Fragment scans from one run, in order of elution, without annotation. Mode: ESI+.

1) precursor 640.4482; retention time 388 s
195.1468 (19%)
325.1955 (23%)
337.0858 (11%)
445.2713 (11%)
637.4338 (17%)
637.5417 (19%)
637.6772 (12%)
638.5247 (15%)
638.6069 (14%)
640.4444 (100%)

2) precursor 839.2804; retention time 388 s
87.0398 (15%)
101.0899 (13%)
117.0862 (38%)
137.1036 (22%)
157.1182 (16%)
159.1358 (15%)
173.0767 (100%)
195.1504 (11%)
291.2137 (15%)
389.2819 (11%)

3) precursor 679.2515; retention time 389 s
337.1052 (45%)
338.1120 (7%)
365.1369 (100%)
366.1410 (24%)
367.1444 (3%)
663.4590 (5%)

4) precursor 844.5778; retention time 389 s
117.0870 (41%)
175.1294 (35%)
195.1490 (16%)
215.1415 (25%)
224.1680 (27%)
427.2969 (15%)
739.5169 (17%)
841.9067 (59%)
842.5590 (22%)
844.5842 (100%)

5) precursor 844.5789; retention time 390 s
99.0753 (10%)
108.0842 (12%)
137.1061 (16%)
157.1183 (11%)
175.1367 (20%)
176.1404 (11%)
337.1045 (10%)
841.9014 (11%)
842.2484 (23%)
844.5779 (100%)

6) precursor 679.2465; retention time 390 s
248.1604 (4%)
337.1031 (51%)
338.1093 (10%)
365.1362 (100%)
366.1384 (18%)
367.1441 (5%)

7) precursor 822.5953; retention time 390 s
99.0788 (42%)
108.0831 (62%)
117.0864 (94%)
159.1354 (45%)
166.1256 (30%)
175.1325 (76%)
204.1527 (40%)
233.1749 (100%)
291.2151 (55%)
337.1079 (36%)

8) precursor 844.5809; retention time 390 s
87.0417 (5%)
115.0694 (10%)
166.1270 (8%)
175.1299 (7%)
186.1249 (5%)
235.1566 (5%)
841.9271 (6%)
842.0922 (14%)
842.6020 (9%)
844.5809 (100%)

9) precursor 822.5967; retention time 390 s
108.0825 (46%)
117.0878 (96%)
137.1026 (40%)
166.1242 (27%)
175.1316 (72%)
204.1506 (36%)
233.1747 (100%)
262.1978 (28%)
291.2188 (51%)
541.3950 (27%)

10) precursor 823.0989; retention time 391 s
101.0921 (57%)
108.0842 (48%)
115.0709 (65%)
117.0880 (96%)
166.1257 (39%)
175.1323 (100%)
204.1503 (52%)
233.1730 (90%)
262.1940 (46%)
291.2165 (69%)

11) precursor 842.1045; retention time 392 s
101.0920 (24%)
115.0728 (27%)
117.0885 (100%)
137.1039 (35%)
166.1237 (24%)
175.1311 (98%)
233.1756 (46%)
291.2311 (31%)
679.4893 (28%)
842.1041 (35%)

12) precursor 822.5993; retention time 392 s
87.0386 (32%)
108.0819 (64%)
117.0869 (76%)
137.1043 (51%)
157.1183 (59%)
166.1262 (74%)
175.1309 (100%)
204.1541 (31%)
233.1756 (93%)
262.1927 (31%)

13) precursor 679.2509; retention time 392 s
337.1064 (54%)
338.1072 (9%)
365.1365 (100%)
366.1399 (18%)
367.1383 (4%)

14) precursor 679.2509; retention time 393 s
337.1066 (43%)
338.1085 (6%)
365.1347 (100%)
366.1377 (27%)
367.1407 (3%)

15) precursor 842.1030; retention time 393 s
108.0805 (62%)
115.0703 (52%)
117.0864 (82%)
157.1209 (64%)
175.1313 (96%)
215.1437 (65%)
291.2197 (62%)
505.3347 (54%)
737.5034 (64%)
842.1069 (100%)

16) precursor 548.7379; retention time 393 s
99.0757 (34%)
108.0828 (67%)
117.0872 (54%)
118.0919 (22%)
137.1035 (21%)
166.1218 (20%)
175.1259 (20%)
291.2128 (24%)
337.1068 (100%)
425.2802 (19%)

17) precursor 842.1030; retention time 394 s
99.0770 (54%)
108.0831 (23%)
115.0722 (40%)
117.0872 (65%)
157.1034 (25%)
166.1289 (32%)
175.1300 (100%)
233.1737 (59%)
244.1661 (28%)
842.0992 (70%)

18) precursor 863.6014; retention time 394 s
175.1284 (33%)
302.2011 (24%)
302.7086 (23%)
447.2953 (31%)
679.4611 (27%)
737.5027 (26%)
860.9211 (47%)
861.2569 (62%)
861.6003 (100%)
861.9347 (32%)

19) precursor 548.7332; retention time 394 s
108.0821 (57%)
115.0715 (18%)
117.0873 (100%)
137.1036 (24%)
175.1272 (31%)
233.1741 (41%)
299.3660 (18%)
337.0975 (18%)
494.0033 (28%)
545.3668 (19%)

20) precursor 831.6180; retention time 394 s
175.1300 (64%)
244.1664 (85%)
273.1864 (100%)
447.2891 (63%)
505.3320 (65%)
563.3736 (81%)
621.4149 (64%)
679.4585 (78%)
829.5617 (78%)
830.0635 (100%)

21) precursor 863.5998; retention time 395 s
117.0850 (26%)
175.1343 (25%)
206.1406 (18%)
233.1760 (18%)
273.1906 (24%)
331.2336 (18%)
860.9269 (100%)
861.2705 (77%)
861.5952 (63%)
861.9173 (49%)

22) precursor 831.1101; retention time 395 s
157.1031 (41%)
186.1229 (53%)
215.1449 (61%)
244.1699 (40%)
273.1873 (60%)
302.2096 (39%)
447.2976 (34%)
563.3806 (40%)
621.4172 (49%)
829.5601 (100%)

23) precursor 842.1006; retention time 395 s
99.0772 (27%)
101.0934 (26%)
115.0725 (49%)
117.0871 (100%)
137.1055 (42%)
166.1242 (24%)
175.1283 (45%)
233.1701 (40%)
273.1871 (33%)
842.1020 (82%)

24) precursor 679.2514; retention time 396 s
337.1038 (43%)
338.1098 (13%)
365.1364 (100%)
366.1409 (25%)
367.1389 (6%)

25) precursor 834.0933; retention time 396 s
117.0871 (77%)
175.1331 (84%)
186.1242 (97%)
215.1451 (74%)
244.1655 (100%)
273.1874 (64%)
302.2069 (61%)
505.3373 (56%)
621.4233 (60%)
737.5031 (61%)

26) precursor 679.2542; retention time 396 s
337.1044 (49%)
338.1078 (12%)
365.1373 (100%)
366.1407 (19%)
367.1382 (3%)

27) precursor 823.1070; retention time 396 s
87.0404 (27%)
101.0923 (29%)
108.0820 (30%)
117.0881 (84%)
137.1034 (27%)
175.1314 (100%)
204.1543 (44%)
233.1732 (75%)
262.1984 (53%)
291.2172 (39%)

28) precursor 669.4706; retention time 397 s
157.1169 (13%)
175.1335 (10%)
215.1326 (10%)
311.2940 (15%)
402.7929 (11%)
610.4224 (12%)
666.1201 (12%)
667.5057 (13%)
667.5582 (25%)
669.4680 (100%)

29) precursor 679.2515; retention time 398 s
337.1052 (44%)
338.1060 (10%)
365.1365 (100%)
366.1397 (27%)
367.1401 (3%)

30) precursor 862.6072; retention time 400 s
99.0747 (57%)
117.0872 (56%)
175.1338 (61%)
215.1411 (61%)
233.1729 (67%)
273.1885 (61%)
302.2072 (53%)
858.5793 (69%)
859.0826 (60%)
860.9281 (100%)

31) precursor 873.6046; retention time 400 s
99.0870 (7%)
351.2257 (7%)
621.4126 (8%)
869.6932 (10%)
870.6218 (14%)
870.7767 (10%)
871.1051 (9%)
871.5794 (11%)
872.1008 (10%)
873.6030 (100%)

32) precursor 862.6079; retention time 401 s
101.0925 (67%)
117.0877 (94%)
157.1210 (51%)
186.1210 (55%)
215.1453 (71%)
273.1880 (100%)
679.4595 (55%)
859.0830 (69%)
859.5931 (76%)
860.9236 (57%)

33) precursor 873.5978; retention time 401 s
175.1269 (3%)
330.2200 (4%)
349.2537 (4%)
389.2694 (4%)
496.3285 (4%)
822.5742 (7%)
869.2632 (3%)
871.5909 (4%)
872.0403 (4%)
873.5978 (100%)

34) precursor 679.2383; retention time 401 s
337.1053 (52%)
338.1084 (6%)
365.1354 (100%)
366.1397 (24%)

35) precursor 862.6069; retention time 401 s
117.0879 (68%)
175.1339 (45%)
186.1184 (52%)
233.1752 (43%)
244.1665 (64%)
302.2087 (50%)
505.3400 (43%)
859.0852 (100%)
859.5917 (74%)
860.9280 (81%)

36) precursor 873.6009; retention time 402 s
99.0761 (7%)
117.0909 (4%)
175.1297 (5%)
186.1180 (8%)
215.1427 (4%)
795.5485 (4%)
870.5839 (4%)
871.1232 (8%)
871.6192 (11%)
873.6019 (100%)

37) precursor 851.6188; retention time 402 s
108.0830 (47%)
115.0719 (38%)
117.0877 (58%)
137.1059 (30%)
175.1309 (89%)
204.1549 (36%)
233.1739 (100%)
262.1956 (67%)
291.2148 (36%)
320.2444 (30%)

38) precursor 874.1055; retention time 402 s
117.0876 (3%)
186.1217 (3%)
215.1429 (3%)
447.2966 (3%)
737.4990 (4%)
871.1198 (7%)
871.6249 (9%)
872.1239 (5%)
872.5970 (20%)
874.1025 (100%)

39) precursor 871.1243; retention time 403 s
166.1254 (42%)
175.1333 (74%)
233.1758 (60%)
262.2048 (37%)
364.2522 (34%)
505.3360 (61%)
583.3854 (44%)
679.4622 (63%)
861.0399 (38%)
871.1208 (100%)

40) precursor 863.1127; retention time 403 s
115.0721 (53%)
117.0878 (70%)
175.1303 (60%)
186.1221 (90%)
244.1659 (100%)
273.1882 (70%)
302.2082 (50%)
621.4168 (57%)
859.0793 (54%)
861.5977 (53%)

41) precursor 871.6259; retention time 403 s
117.0882 (16%)
175.1316 (14%)
215.1487 (16%)
233.1816 (14%)
302.2059 (20%)
467.3090 (16%)
563.3694 (30%)
621.4202 (20%)
737.4974 (21%)
871.6260 (100%)

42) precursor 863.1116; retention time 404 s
117.0877 (65%)
157.1208 (58%)
175.1308 (70%)
186.1200 (82%)
215.1467 (56%)
244.1661 (73%)
273.1884 (100%)
389.2641 (56%)
505.3424 (62%)
679.4627 (60%)

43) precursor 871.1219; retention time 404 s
99.0777 (23%)
117.0876 (39%)
145.1222 (26%)
244.1663 (83%)
447.2867 (33%)
563.3884 (21%)
621.4257 (23%)
777.5258 (22%)
868.6745 (22%)
871.1177 (100%)

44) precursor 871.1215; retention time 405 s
157.0998 (59%)
175.1287 (46%)
186.1233 (78%)
360.7571 (40%)
447.2958 (48%)
505.3285 (54%)
679.4607 (44%)
737.5247 (52%)
795.5265 (41%)
871.1259 (100%)

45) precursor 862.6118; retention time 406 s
117.0875 (100%)
186.1214 (73%)
215.1439 (84%)
244.1663 (98%)
273.1875 (72%)
302.2062 (89%)
505.3364 (57%)
737.4992 (54%)
795.5419 (56%)
859.0845 (55%)

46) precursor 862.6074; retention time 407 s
101.0916 (57%)
117.0874 (85%)
175.1304 (51%)
186.1231 (96%)
215.1434 (85%)
244.1642 (83%)
273.1845 (100%)
302.2102 (63%)
331.2248 (62%)
737.5005 (53%)

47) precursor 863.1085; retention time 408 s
117.0869 (100%)
175.1328 (88%)
186.1234 (100%)
215.1432 (56%)
233.1736 (58%)
273.1907 (91%)
331.2292 (49%)
621.4198 (63%)
679.4589 (60%)
861.5932 (49%)

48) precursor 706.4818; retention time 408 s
232.1164 (5%)
283.2664 (5%)
345.1362 (4%)
365.0636 (4%)
365.1353 (100%)
366.1390 (19%)
367.1436 (5%)
427.3077 (4%)
704.8480 (4%)
706.4774 (27%)

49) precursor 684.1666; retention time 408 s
117.0870 (100%)
137.1042 (62%)
166.1259 (43%)
175.1311 (70%)
224.1703 (34%)
233.1740 (67%)
337.1051 (37%)
365.1360 (86%)
366.1392 (67%)
367.1448 (48%)

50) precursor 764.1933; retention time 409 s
87.0388 (18%)
108.0846 (39%)
117.0886 (48%)
291.2207 (26%)
309.2338 (18%)
409.2638 (28%)
421.2340 (24%)
531.3817 (18%)
762.5380 (37%)
764.1922 (100%)

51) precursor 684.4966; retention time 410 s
99.0762 (29%)
108.0819 (43%)
117.0873 (61%)
166.1271 (33%)
175.1311 (100%)
233.1774 (41%)
291.2193 (39%)
365.1375 (24%)
366.1387 (39%)
367.1416 (33%)

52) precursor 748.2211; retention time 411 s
108.0840 (32%)
117.0879 (100%)
137.1035 (38%)
157.1170 (47%)
175.1330 (39%)
195.1497 (35%)
233.1750 (56%)
302.2027 (35%)
387.2381 (21%)
563.3754 (40%)

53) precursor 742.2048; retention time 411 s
101.0926 (17%)
108.0813 (26%)
115.0709 (19%)
117.0863 (61%)
133.0854 (15%)
137.1039 (25%)
166.1253 (30%)
175.1310 (100%)
233.1732 (43%)
291.2149 (21%)

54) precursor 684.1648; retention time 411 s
87.0369 (27%)
115.0733 (43%)
117.0882 (100%)
175.1325 (46%)
233.1738 (34%)
338.1092 (26%)
365.1352 (37%)
366.1412 (50%)
367.1496 (22%)
681.5723 (34%)

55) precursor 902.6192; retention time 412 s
157.1215 (9%)
175.1325 (5%)
551.5143 (5%)
679.4634 (5%)
796.5463 (5%)
899.6292 (5%)
899.9613 (6%)
900.1433 (8%)
900.6750 (10%)
902.6243 (100%)

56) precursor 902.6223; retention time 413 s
117.0872 (3%)
157.1198 (7%)
186.1227 (6%)
273.1899 (4%)
899.1521 (4%)
899.6517 (8%)
899.9334 (8%)
900.1447 (8%)
900.6319 (11%)
902.6194 (100%)

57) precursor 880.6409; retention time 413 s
99.0744 (28%)
108.0832 (38%)
117.0881 (100%)
137.1041 (42%)
159.1387 (30%)
175.1296 (83%)
195.1518 (31%)
217.1037 (31%)
233.1755 (63%)
291.2220 (30%)

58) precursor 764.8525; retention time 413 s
87.0382 (27%)
157.1203 (20%)
175.1358 (15%)
195.1478 (17%)
337.1012 (18%)
409.2693 (14%)
467.3053 (15%)
583.4037 (16%)
762.8754 (18%)
764.8590 (100%)

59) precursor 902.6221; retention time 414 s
447.2971 (5%)
795.5252 (3%)
853.5779 (3%)
899.1363 (3%)
899.6355 (3%)
899.9547 (7%)
900.1436 (16%)
900.2977 (5%)
900.6520 (13%)
902.6237 (100%)

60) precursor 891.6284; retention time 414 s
117.0866 (53%)
175.1307 (63%)
215.1447 (100%)
244.1669 (36%)
273.1873 (83%)
331.2290 (56%)
795.5250 (32%)
887.6023 (44%)
888.1000 (86%)
888.6027 (71%)

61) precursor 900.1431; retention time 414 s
175.1289 (47%)
200.1143 (28%)
216.1486 (28%)
272.1690 (28%)
327.7473 (28%)
447.2929 (39%)
679.4457 (34%)
881.1855 (42%)
898.1525 (45%)
900.1406 (100%)

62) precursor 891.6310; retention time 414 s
117.0878 (47%)
186.1243 (40%)
215.1443 (45%)
244.1645 (64%)
273.1861 (100%)
331.7321 (36%)
737.5045 (51%)
887.5900 (51%)
888.1032 (59%)
888.5964 (61%)

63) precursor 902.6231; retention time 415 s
175.1314 (4%)
186.1218 (2%)
621.4120 (3%)
679.4496 (2%)
853.6025 (2%)
899.6452 (4%)
899.9662 (4%)
900.1409 (9%)
900.6439 (16%)
902.6205 (100%)

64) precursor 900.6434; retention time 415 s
87.0474 (24%)
101.0960 (20%)
157.1021 (16%)
175.1292 (20%)
274.1954 (19%)
505.3639 (17%)
563.3880 (19%)
737.4988 (21%)
898.6627 (17%)
900.6481 (100%)

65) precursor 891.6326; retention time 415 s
157.1219 (73%)
175.1308 (100%)
186.1216 (78%)
215.1458 (98%)
244.1646 (64%)
505.3373 (67%)
679.4587 (74%)
737.4963 (75%)
887.6019 (68%)
888.0990 (86%)

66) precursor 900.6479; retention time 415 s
117.0876 (40%)
166.1284 (46%)
175.1294 (54%)
195.1456 (38%)
244.1634 (58%)
331.2486 (33%)
447.2907 (49%)
621.4090 (47%)
679.4639 (37%)
900.6404 (100%)

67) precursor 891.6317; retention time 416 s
101.0910 (71%)
117.0870 (74%)
175.1322 (96%)
186.1219 (99%)
215.1455 (100%)
273.1862 (81%)
302.2040 (70%)
331.2252 (79%)
679.4626 (69%)
888.0970 (74%)

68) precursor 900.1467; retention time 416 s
117.0874 (25%)
157.1148 (21%)
175.1362 (40%)
186.1211 (25%)
195.1454 (25%)
244.1617 (21%)
447.2885 (20%)
621.4247 (30%)
679.4563 (38%)
900.1517 (100%)

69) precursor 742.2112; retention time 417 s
101.0920 (31%)
108.0821 (44%)
115.0739 (22%)
117.0853 (100%)
137.1041 (29%)
157.1193 (28%)
175.1328 (67%)
204.1543 (38%)
233.1725 (71%)
349.2555 (22%)

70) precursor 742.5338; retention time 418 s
99.0729 (17%)
108.0841 (19%)
117.0873 (100%)
118.0900 (17%)
137.1040 (21%)
157.1208 (18%)
175.1294 (78%)
195.1487 (31%)
233.1739 (62%)
292.2188 (16%)

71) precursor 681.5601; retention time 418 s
99.0758 (3%)
117.0874 (4%)
175.1310 (4%)
337.1056 (47%)
338.1088 (8%)
365.1362 (100%)
366.1387 (17%)
625.3828 (10%)
681.5590 (17%)

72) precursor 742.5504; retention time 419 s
87.0400 (18%)
99.0759 (27%)
115.0710 (33%)
117.0867 (100%)
157.1174 (27%)
166.1250 (62%)
175.1322 (89%)
195.1479 (19%)
233.1682 (35%)
349.2483 (24%)

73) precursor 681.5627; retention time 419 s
108.0818 (4%)
337.1049 (47%)
338.1063 (9%)
365.1356 (100%)
366.1398 (20%)
367.1404 (4%)
625.3806 (4%)
681.5615 (12%)

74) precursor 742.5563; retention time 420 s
87.0371 (12%)
108.0822 (31%)
115.0687 (16%)
117.0871 (100%)
137.1010 (18%)
166.1251 (26%)
175.1309 (61%)
233.1745 (44%)
291.2175 (21%)
433.3030 (13%)

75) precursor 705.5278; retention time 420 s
87.0391 (4%)
175.1471 (6%)
203.0901 (6%)
233.1711 (4%)
244.1654 (4%)
308.2880 (4%)
311.2973 (4%)
353.0622 (4%)
365.1347 (100%)
366.1383 (21%)

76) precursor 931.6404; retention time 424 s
293.2126 (8%)
310.9019 (9%)
418.3022 (7%)
457.2767 (7%)
552.8591 (7%)
851.4793 (7%)
929.1624 (29%)
929.6714 (30%)
929.8333 (7%)
931.6390 (100%)

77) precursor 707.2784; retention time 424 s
159.1314 (5%)
166.1213 (3%)
175.1234 (4%)
365.1366 (100%)
366.1379 (26%)

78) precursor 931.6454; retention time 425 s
115.0695 (4%)
133.0766 (4%)
175.1302 (5%)
290.1478 (4%)
505.3337 (5%)
621.4132 (4%)
927.6159 (5%)
929.1870 (4%)
929.6865 (7%)
931.6401 (100%)

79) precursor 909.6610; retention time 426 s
101.0964 (28%)
108.0826 (37%)
115.0718 (44%)
117.0860 (41%)
159.1367 (30%)
175.1331 (99%)
204.1543 (35%)
233.1744 (100%)
291.2159 (100%)
320.2328 (28%)

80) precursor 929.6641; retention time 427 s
99.0754 (32%)
157.1202 (29%)
186.1175 (34%)
215.1394 (74%)
446.2862 (29%)
525.3357 (31%)
621.4137 (63%)
767.6777 (34%)
788.0430 (33%)
929.6699 (100%)

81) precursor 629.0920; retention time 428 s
99.0781 (24%)
174.0691 (25%)
193.1093 (19%)
214.1208 (19%)
263.1242 (26%)
301.0046 (16%)
331.2056 (17%)
493.3629 (17%)
627.2662 (18%)
629.0991 (100%)

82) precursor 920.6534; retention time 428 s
117.0879 (68%)
157.1195 (50%)
175.1302 (55%)
186.1236 (87%)
215.1455 (56%)
244.1639 (57%)
273.1910 (58%)
302.2067 (100%)
505.3345 (52%)
917.1138 (50%)

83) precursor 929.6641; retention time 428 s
224.1725 (36%)
447.2608 (37%)
447.2999 (42%)
506.3459 (45%)
561.3582 (41%)
679.4573 (39%)
737.5045 (61%)
795.5374 (48%)
911.6158 (41%)
929.6719 (100%)

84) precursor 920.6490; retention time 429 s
157.1213 (48%)
175.1327 (75%)
186.1240 (84%)
233.1759 (53%)
273.1872 (100%)
302.2095 (75%)
331.2292 (70%)
360.2505 (63%)
447.2959 (65%)
505.3369 (52%)

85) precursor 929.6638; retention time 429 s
215.1456 (23%)
233.1761 (33%)
273.1853 (22%)
389.2495 (22%)
505.3377 (31%)
679.4605 (24%)
795.5459 (26%)
853.5843 (25%)
927.1669 (29%)
929.6627 (100%)

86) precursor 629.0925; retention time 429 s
157.1162 (10%)
175.0911 (13%)
175.1333 (19%)
186.1208 (10%)
204.0913 (11%)
233.1110 (14%)
351.2216 (11%)
380.2436 (12%)
389.2544 (11%)
629.0922 (100%)

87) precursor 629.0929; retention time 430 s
99.0763 (18%)
117.0858 (19%)
137.1014 (17%)
175.1313 (17%)
233.1795 (16%)
255.1628 (14%)
328.6786 (15%)
337.1077 (15%)
434.7995 (13%)
629.0969 (100%)

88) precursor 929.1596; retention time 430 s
215.1401 (40%)
322.7303 (44%)
331.2203 (36%)
389.2599 (47%)
505.3372 (52%)
622.4254 (46%)
737.4948 (52%)
737.5312 (42%)
795.5453 (50%)
929.1659 (100%)

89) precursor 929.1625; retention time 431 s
175.1249 (36%)
215.1427 (38%)
563.3847 (45%)
621.4188 (59%)
679.4732 (44%)
737.5135 (47%)
853.5910 (56%)
921.1607 (37%)
927.1909 (38%)
929.1726 (100%)

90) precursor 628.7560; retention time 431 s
99.0769 (12%)
108.0834 (16%)
174.0714 (15%)
195.1454 (13%)
203.0935 (17%)
213.7838 (12%)
262.1233 (12%)
299.1589 (15%)
380.2489 (13%)
628.7596 (100%)

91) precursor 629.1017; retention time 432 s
117.0872 (27%)
155.0872 (18%)
157.1007 (24%)
175.1306 (22%)
193.7791 (16%)
233.1121 (17%)
353.1723 (17%)
386.2197 (22%)
627.2680 (23%)
629.0948 (100%)

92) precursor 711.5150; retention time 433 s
108.0810 (14%)
117.0856 (16%)
185.1248 (21%)
186.1230 (25%)
195.1566 (18%)
365.1372 (100%)
366.1387 (86%)
367.1385 (20%)
389.2476 (19%)
709.5975 (18%)

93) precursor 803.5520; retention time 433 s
108.0812 (20%)
115.0710 (20%)
117.0866 (33%)
175.1306 (25%)
194.1022 (14%)
233.1750 (32%)
247.8285 (16%)
525.8465 (21%)
554.3672 (15%)
803.5561 (100%)

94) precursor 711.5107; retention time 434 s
108.0798 (16%)
117.0846 (33%)
137.1020 (16%)
195.1444 (15%)
224.1682 (20%)
234.1737 (14%)
273.1935 (15%)
365.1367 (100%)
366.1386 (92%)
708.7291 (14%)

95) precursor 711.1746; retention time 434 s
137.1032 (7%)
196.1387 (9%)
233.1698 (9%)
291.2129 (11%)
365.1356 (100%)
366.1392 (30%)
367.1430 (16%)
505.3372 (7%)
679.4645 (7%)
707.4788 (8%)

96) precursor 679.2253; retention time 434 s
337.1035 (40%)
338.1087 (12%)
365.1363 (100%)
366.1386 (25%)
367.1391 (6%)

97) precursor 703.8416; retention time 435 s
108.0808 (11%)
115.0705 (5%)
117.0862 (20%)
159.1314 (8%)
166.1292 (8%)
175.1311 (18%)
195.1494 (7%)
233.1741 (12%)
365.1343 (100%)
366.1418 (18%)

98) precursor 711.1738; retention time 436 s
99.0761 (11%)
117.0872 (16%)
157.1203 (16%)
175.1315 (11%)
195.8035 (16%)
365.1352 (100%)
366.1417 (56%)
389.2498 (15%)
707.5975 (11%)
708.6025 (13%)

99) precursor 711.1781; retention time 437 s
81.0260 (9%)
108.0783 (9%)
117.0862 (18%)
166.1273 (15%)
175.1335 (18%)
244.1617 (12%)
365.1372 (100%)
366.1405 (64%)
708.5792 (10%)
709.5803 (9%)

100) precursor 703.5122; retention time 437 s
117.0880 (17%)
137.1061 (6%)
175.1308 (28%)
233.1767 (8%)
262.1985 (7%)
291.2156 (9%)
349.2627 (9%)
363.1780 (9%)
365.1365 (100%)
366.1383 (19%)

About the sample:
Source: Homo sapiens
Acquired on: maXis
Study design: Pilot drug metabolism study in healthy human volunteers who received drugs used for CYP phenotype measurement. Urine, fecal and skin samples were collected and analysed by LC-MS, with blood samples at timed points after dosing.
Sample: clinical group: healthy; material: skin
Study: DrugMetabolism
